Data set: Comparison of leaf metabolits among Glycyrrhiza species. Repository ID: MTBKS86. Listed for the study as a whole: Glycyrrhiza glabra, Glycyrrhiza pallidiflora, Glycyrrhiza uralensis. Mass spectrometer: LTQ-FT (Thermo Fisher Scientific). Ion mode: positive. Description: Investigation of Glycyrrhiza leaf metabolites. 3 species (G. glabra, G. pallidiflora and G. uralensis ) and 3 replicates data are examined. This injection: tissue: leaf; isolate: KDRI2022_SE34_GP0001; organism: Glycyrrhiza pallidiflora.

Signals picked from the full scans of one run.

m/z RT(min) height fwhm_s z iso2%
491.301 42.40 4.9e4 9 1 -
531.293 42.40 4.2e4 9 1 -
311.995 42.40 2.0e4 79 - -
369.097 42.45 3.0e4 10 - -
760.370 42.45 2.8e4 6 - -
765.325 42.45 2.6e4 8 - -
339.157 42.45 2.0e4 10 - -
713.299 42.45 2.0e4 8 - -
965.445 42.47 8.9e4 10 1 15
730.359 42.47 8.2e4 7 1 -
308.001 42.47 7.6e4 127 - -
357.167 42.47 7.2e4 10 1 -
380.032 42.47 5.5e4 23 - -
735.315 42.47 5.4e4 7 1 -
810.400 42.47 3.9e4 32 - -
374.187 42.47 3.4e4 8 - -
339.151 42.47 3.1e4 8 1 -
810.875 42.47 2.9e4 36 - -
591.343 42.47 2.7e4 10 - -
285.112 42.47 2.6e4 7 - -
732.201 42.47 2.5e4 10 1 104
267.102 42.47 2.4e4 9 - -
599.386 42.47 2.3e4 10 1 -
379.142 42.47 2.3e4 8 - -
713.320 42.47 2.0e4 7 - -
1033.537 42.51 1.9e4 7 - -
677.375 42.54 8.6e4 10 1 -
699.324 42.54 4.4e4 9 1 -
694.370 42.54 4.1e4 10 1 -
699.345 42.54 3.6e4 9 - -
694.389 42.54 3.4e4 10 1 -
515.322 42.54 1.8e4 9 - -
1395.735 42.66 3.3e4 11 2 -
307.827 42.70 8.7e4 16 3 -
924.004 42.70 8.5e4 14 1 -
462.248 42.70 8.5e4 16 - -
461.758 42.70 7.0e4 16 2 -
1384.746 42.70 5.1e4 14 2 -
307.840 42.70 4.9e4 11 3 -
307.830 42.70 4.2e4 14 3 -
461.764 42.70 3.6e4 11 2 -
923.985 42.70 3.1e4 9 - -
761.448 42.70 3.0e4 11 1 -
230.869 42.70 2.6e4 13 - -
307.822 42.70 2.5e4 9 3 -
462.749 42.70 2.1e4 11 - -
230.871 42.70 2.1e4 13 - -
230.870 42.70 2.0e4 16 - -
945.424 42.73 7.3e4 16 1 15
945.462 42.73 6.7e4 18 1 21
461.726 42.73 4.9e4 16 2 -
461.730 42.73 3.4e4 11 2 -
942.476 42.73 3.1e4 13 2 -
923.371 42.73 2.6e4 11 1 -
461.721 42.73 2.3e4 14 1 -
923.585 42.73 2.1e4 11 1 -
521.311 42.73 1.9e4 8 - -
945.513 42.73 1.8e4 16 1 -
271.188 42.80 8.5e4 14 1 -
249.206 42.80 4.4e4 16 1 -
271.183 42.80 2.4e4 16 - -
271.186 42.80 2.0e4 12 - -
266.233 42.84 2.3e4 14 - -
235.181 42.93 9.5e4 49 1 -
469.354 42.93 2.0e4 42 1 -
339.159 43.02 5.3e4 12 1 -
379.142 43.02 3.4e4 10 1 -
379.148 43.02 2.4e4 12 - -
713.333 43.02 2.4e4 10 - -
374.196 43.05 6.5e4 8 - -
357.161 43.05 3.5e4 10 1 -
965.445 43.05 3.0e4 10 1 -
735.315 43.05 2.4e4 8 1 -
757.297 43.05 2.1e4 10 - -
357.166 43.05 2.1e4 12 - -
877.494 43.10 2.7e4 25 1 -
755.198 43.12 3.9e4 9 1 -
928.356 43.12 2.0e4 11 1 -
942.372 43.12 1.9e4 11 1 -
441.191 43.12 1.8e4 8 - -
893.438 43.16 6.6e4 10 1 12
380.032 43.16 5.1e4 13 1 -
910.518 43.16 2.8e4 10 1 -
872.538 43.16 2.0e4 20 1 -
915.473 43.20 7.0e4 10 1 12
893.471 43.20 5.5e4 10 1 19
315.048 43.20 2.3e4 11 - -
285.076 43.27 9.8e4 7 - -
308.001 43.27 6.9e4 8 1 -
407.185 43.27 6.0e4 7 1 -
285.070 43.27 3.1e4 10 1 -
285.074 43.27 1.8e4 11 1 -
315.050 43.29 7.4e4 10 - -
441.191 43.32 2.4e4 12 - -
380.032 43.34 5.3e4 14 - -
379.039 43.34 2.6e4 23 - -
763.425 43.34 2.3e4 13 1 -
377.136 43.36 9.4e4 8 1 -
810.400 43.36 4.0e4 127 1 -
377.126 43.36 2.1e4 11 1 -
731.283 43.36 1.9e4 8 - -
337.144 43.39 9.5e4 10 - -
372.181 43.39 6.5e4 10 1 -
337.136 43.41 1.9e4 10 1 -
393.205 43.43 2.2e4 4 - -
433.197 43.43 2.1e4 4 - -
524.322 43.46 3.0e4 16 - -
429.246 43.46 2.1e4 4 - -
775.468 43.46 1.8e4 17 - -
529.277 43.48 6.5e4 14 1 -
701.373 43.50 8.5e4 11 1 -
433.199 43.50 8.2e4 8 1 -
411.205 43.50 8.1e4 9 1 -
393.206 43.50 7.8e4 8 1 -
696.417 43.50 7.7e4 11 1 -
1019.492 43.50 6.5e4 11 1 23
838.454 43.50 5.2e4 6 - -
843.409 43.50 4.6e4 6 1 -
489.285 43.50 3.7e4 13 1 -
821.427 43.50 2.9e4 6 1 -
428.231 43.50 2.8e4 9 - -
393.196 43.50 1.8e4 9 - -
679.391 43.54 3.0e4 11 1 -
779.420 43.56 3.0e4 19 1 -
774.464 43.59 3.6e4 19 - -
863.514 43.65 9.0e4 19 1 11
380.032 43.65 5.0e4 23 - -
805.511 43.65 3.5e4 21 1 -
863.465 43.65 2.8e4 21 1 -
924.533 43.65 2.7e4 11 1 -
929.488 43.65 2.6e4 11 1 -
787.500 43.65 2.0e4 23 1 -
235.181 43.67 9.5e4 30 - -
427.212 43.67 8.2e4 9 1 -
858.559 43.67 7.3e4 19 1 21
409.201 43.67 2.8e4 8 - -
1035.486 43.67 2.4e4 8 1 -
863.496 43.67 2.3e4 23 1 -
858.510 43.67 2.2e4 19 1 -
309.999 43.71 5.0e4 8 1 44
379.039 43.71 2.6e4 28 - -
908.008 43.71 1.8e4 12 - -
907.507 43.74 6.9e4 16 1 9
635.416 43.74 3.7e4 12 1 -
551.410 43.74 3.3e4 16 1 -
921.484 43.74 2.1e4 11 1 -
458.254 43.78 6.6e4 13 1 -
1049.502 43.78 2.9e4 13 1 -
441.214 43.78 2.9e4 13 1 -
441.222 43.78 2.5e4 9 - -
423.217 43.78 2.2e4 15 - -
463.195 43.78 1.9e4 11 - -
308.001 43.81 6.0e4 11 - -
874.536 43.81 4.7e4 22 1 15
559.288 43.81 4.2e4 13 - -
879.490 43.81 3.3e4 20 1 24
377.042 43.81 3.2e4 26 - -
705.422 43.81 2.6e4 19 1 -
519.296 43.81 2.3e4 11 - -
770.470 43.81 2.1e4 11 - -
790.460 43.81 1.9e4 13 1 -
1125.686 43.85 5.8e4 120 - -
874.503 43.85 5.6e4 19 1 13
879.458 43.85 4.2e4 22 1 -
932.523 43.85 4.0e4 11 1 -
649.359 43.85 3.9e4 11 1 -
937.479 43.85 3.3e4 11 1 -
821.506 43.85 2.9e4 20 1 35
839.517 43.85 2.8e4 20 1 26
775.425 43.85 2.6e4 11 - -
803.495 43.85 2.1e4 17 1 -
689.351 43.89 4.6e4 11 1 -
684.396 43.89 3.2e4 13 1 -
411.214 43.89 2.8e4 14 - -
428.243 43.96 6.3e4 11 1 -
380.032 43.96 5.7e4 9 - -
599.410 43.96 3.0e4 12 1 -
411.205 43.96 2.9e4 11 1 -
433.199 43.98 9.4e4 9 1 -
393.206 43.98 3.6e4 9 - -
1019.491 43.98 3.2e4 11 1 -
877.494 43.98 2.3e4 18 - -
435.274 43.98 2.2e4 5 1 -
433.186 43.98 1.9e4 11 - -
741.255 44.04 2.7e4 15 1 -
435.274 44.04 2.2e4 6 1 -
235.181 44.07 9.2e4 39 - -
308.001 44.07 6.8e4 26 1 -
890.549 44.07 6.1e4 19 1 14
380.032 44.07 4.4e4 8 - -
540.947 44.07 2.8e4 75 - -
895.504 44.11 4.1e4 19 1 15
811.403 44.11 1.9e4 57 - -
739.203 44.18 6.9e4 14 1 14
540.613 44.18 2.6e4 53 - -
856.543 44.25 3.8e4 22 1 -
431.180 44.25 2.3e4 14 - -
410.204 44.28 2.6e4 5 - -
309.998 44.30 4.9e4 11 - -
861.499 44.30 4.2e4 23 1 -
463.209 44.30 3.4e4 9 - -
391.191 44.30 2.7e4 7 1 -
725.260 44.30 2.3e4 10 - -
435.274 44.30 1.9e4 11 - -
423.217 44.33 4.3e4 9 1 -
431.183 44.35 8.6e4 12 1 -
839.378 44.35 7.7e4 12 1 22
458.254 44.35 3.3e4 7 1 -
409.190 44.35 3.2e4 12 1 -
309.998 44.45 5.5e4 23 1 -
309.999 44.50 4.1e4 13 1 -
235.181 44.60 8.7e4 107 1 -
380.032 44.60 4.4e4 17 - -
441.191 44.60 2.4e4 10 - -
1018.596 44.64 7.1e4 13 1 12
1023.551 44.64 4.8e4 23 1 -
672.417 44.66 5.1e4 9 1 12
770.470 44.66 3.9e4 11 - -
1034.591 44.66 2.5e4 21 1 29
655.391 44.66 2.1e4 9 1 -
775.425 44.69 6.3e4 25 - -
677.373 44.71 7.7e4 11 1 -
299.049 44.71 4.0e4 11 1 -
299.053 44.71 2.9e4 19 1 -
877.494 44.73 3.6e4 13 1 -
1039.546 44.73 2.7e4 19 1 -
1007.557 44.73 2.3e4 21 - -
791.420 44.80 3.4e4 14 1 -
379.152 44.83 3.3e4 8 - -
339.156 44.85 7.8e4 10 1 11
321.142 44.85 7.6e4 12 - -
713.299 44.85 6.4e4 10 1 8
713.320 44.85 6.2e4 10 1 -
321.146 44.85 4.2e4 12 1 -
735.315 44.85 4.0e4 8 1 -
357.161 44.85 3.9e4 10 1 -
356.666 44.85 2.9e4 10 - -
357.167 44.85 2.7e4 10 - -
786.465 44.85 2.5e4 14 - -
965.421 44.85 2.2e4 11 1 -
356.657 44.85 1.9e4 9 - -
353.268 44.88 4.9e4 9 1 -
776.428 44.88 2.6e4 12 1 -
734.198 44.88 2.2e4 11 - -
965.383 44.88 2.1e4 12 1 -
537.284 44.92 6.9e4 14 1 -
893.467 44.92 5.5e4 9 1 -
904.528 44.92 3.1e4 10 1 -
871.435 44.92 2.9e4 10 1 -
909.483 44.92 2.6e4 11 1 -
283.097 44.92 2.5e4 8 - -
871.467 44.92 2.5e4 8 - -
783.375 44.92 2.5e4 8 1 -
515.322 44.95 9.7e4 12 1 -
1029.637 44.95 7.9e4 10 1 22
1046.592 44.95 4.8e4 10 1 -
1051.545 44.95 4.7e4 10 1 25
1046.636 44.95 3.8e4 10 1 22
537.313 44.95 3.5e4 14 1 50
497.295 44.95 3.3e4 12 1 -
1101.697 44.95 3.1e4 78 - -
409.201 44.95 2.7e4 17 1 -
553.278 44.95 2.5e4 14 - -
515.304 44.95 2.3e4 12 - -
425.196 44.95 2.2e4 12 - -
353.260 44.95 2.1e4 14 1 -
427.212 44.95 2.0e4 10 - -
373.180 44.95 1.9e4 8 - -
533.361 44.95 1.9e4 10 - -
308.001 44.98 6.9e4 19 1 79
1123.596 44.98 6.0e4 18 1 30
380.032 44.98 4.5e4 55 1 -
583.415 44.98 4.4e4 10 - -
497.307 44.98 2.3e4 17 - -
533.344 44.98 2.2e4 14 - -
455.240 45.01 2.7e4 6 1 -
327.159 45.11 3.9e4 11 - -
385.118 45.11 2.1e4 11 - -
235.181 45.15 6.9e4 7 - -
925.478 45.15 2.1e4 9 - -
920.523 45.15 1.8e4 9 1 -
425.196 45.17 3.5e4 13 1 -
904.529 45.23 2.3e4 11 1 -
909.484 45.23 2.1e4 9 - -
540.613 45.23 2.0e4 71 3 -
747.243 45.27 4.7e4 11 1 -
309.999 45.27 4.4e4 8 1 -
723.208 45.30 4.4e4 13 1 11
725.225 45.30 4.3e4 13 1 10
725.247 45.30 3.3e4 13 1 -
1004.617 45.38 9.4e4 35 1 16
761.950 45.38 3.1e4 10 - -
1118.724 45.38 2.0e4 181 1 28
1009.572 45.42 9.0e4 40 1 20
761.409 45.42 4.5e4 12 1 -
987.591 45.42 3.4e4 36 1 15
761.434 45.42 3.1e4 12 1 -
743.437 45.42 2.9e4 12 - -
407.222 45.50 6.7e4 8 1 -
1033.507 45.50 4.3e4 10 1 -
866.486 45.50 3.8e4 8 1 -
425.220 45.50 3.5e4 10 1 -
447.215 45.50 2.6e4 12 1 -
425.228 45.50 2.3e4 12 1 -
442.246 45.50 2.1e4 10 - -
308.001 45.53 6.5e4 8 - -
888.533 45.53 2.8e4 28 1 19
377.042 45.53 2.5e4 13 - -
893.488 45.53 2.2e4 28 1 -
871.441 45.53 2.1e4 8 1 -
861.499 45.59 6.0e4 31 1 9
856.544 45.59 4.1e4 31 1 10
1025.567 45.59 2.1e4 32 - -
872.539 45.62 4.7e4 27 1 -
385.201 45.62 2.9e4 7 1 -
367.191 45.62 2.3e4 9 - -
877.494 45.65 6.5e4 29 1 -
371.186 45.65 1.9e4 10 1 -
425.196 45.73 9.3e4 10 1 -
768.454 45.73 2.4e4 12 1 -
425.184 45.73 1.8e4 10 1 -
773.409 45.76 4.0e4 12 1 17
380.032 45.79 3.4e4 17 - -
1020.612 45.79 2.7e4 37 - -
235.181 45.94 6.6e4 7 1 -
235.178 45.97 3.5e4 119 - -
339.159 46.00 4.8e4 11 1 -
321.149 46.00 3.3e4 9 1 -
947.434 46.00 2.7e4 9 1 -
1023.551 46.06 9.7e4 10 1 -
1018.528 46.06 1.9e4 10 1 -
1007.557 46.16 9.4e4 12 1 -
1002.601 46.16 8.0e4 12 1 -
861.481 46.16 2.3e4 13 1 -
949.554 46.16 2.2e4 12 1 -
861.499 46.19 8.1e4 11 1 14
856.543 46.19 5.6e4 13 1 12
861.449 46.19 1.9e4 11 1 -
845.504 46.26 4.8e4 15 1 19
380.032 46.26 3.1e4 29 - -
840.548 46.26 3.1e4 15 1 17
986.606 46.26 2.2e4 12 1 -
991.562 46.26 2.0e4 12 1 -
779.308 46.29 2.0e4 12 1 -
235.181 46.31 5.1e4 8 - -
870.522 46.31 2.4e4 10 1 -
425.196 46.35 6.5e4 14 1 -
447.215 46.35 4.2e4 10 1 -
775.385 46.35 4.2e4 10 1 -
425.233 46.35 3.9e4 9 1 -
775.410 46.35 3.8e4 12 1 -
770.430 46.35 3.4e4 10 1 -
770.455 46.35 3.1e4 10 1 -
875.478 46.35 2.9e4 12 1 -
854.528 46.35 2.8e4 23 - -
735.432 46.35 2.1e4 8 1 -
407.222 46.35 1.9e4 10 - -
731.247 46.39 4.5e4 13 1 15
709.232 46.39 3.9e4 13 1 -
309.999 46.39 3.1e4 11 - -
709.253 46.42 3.7e4 13 1 -
859.483 46.42 3.6e4 36 1 -
754.475 46.46 4.8e4 13 1 11
759.417 46.46 3.2e4 11 1 -
759.392 46.46 2.8e4 13 1 10
380.032 46.53 3.2e4 17 - -
235.181 46.57 6.2e4 9 1 -
773.409 46.61 2.5e4 10 1 -
1000.585 46.67 1.8e4 10 1 -
872.539 46.80 9.8e4 15 1 15
877.443 46.80 4.6e4 11 1 9
843.488 46.80 4.4e4 11 1 -
872.488 46.80 3.2e4 15 1 10
846.507 46.80 3.2e4 9 - -
877.476 46.80 3.0e4 11 1 12
872.521 46.80 2.9e4 15 1 -
1049.501 46.80 2.7e4 9 1 -
355.154 46.80 2.7e4 7 1 -
380.032 46.80 2.6e4 29 - -
377.042 46.80 2.3e4 84 - -
356.162 46.80 2.1e4 7 - -
593.276 46.80 1.9e4 21 1 -
989.546 46.80 1.9e4 9 1 -
325.136 46.83 2.8e4 11 - -
235.181 46.86 6.3e4 18 - -
309.999 46.86 3.1e4 5 - -
423.217 46.92 3.1e4 9 - -
779.307 46.96 3.5e4 33 1 -
445.199 46.96 3.3e4 13 1 -
405.206 46.96 3.1e4 10 1 -
757.414 46.99 8.2e4 12 1 11
411.216 46.99 5.1e4 9 1 -
861.481 47.03 9.1e4 21 1 11
856.525 47.03 5.2e4 20 1 9
856.494 47.03 5.2e4 21 1 10
308.001 47.03 4.5e4 36 - -
752.459 47.03 2.3e4 11 1 -
430.749 47.03 1.9e4 21 2 -
861.450 47.06 7.8e4 21 1 -
430.736 47.06 2.4e4 21 2 -
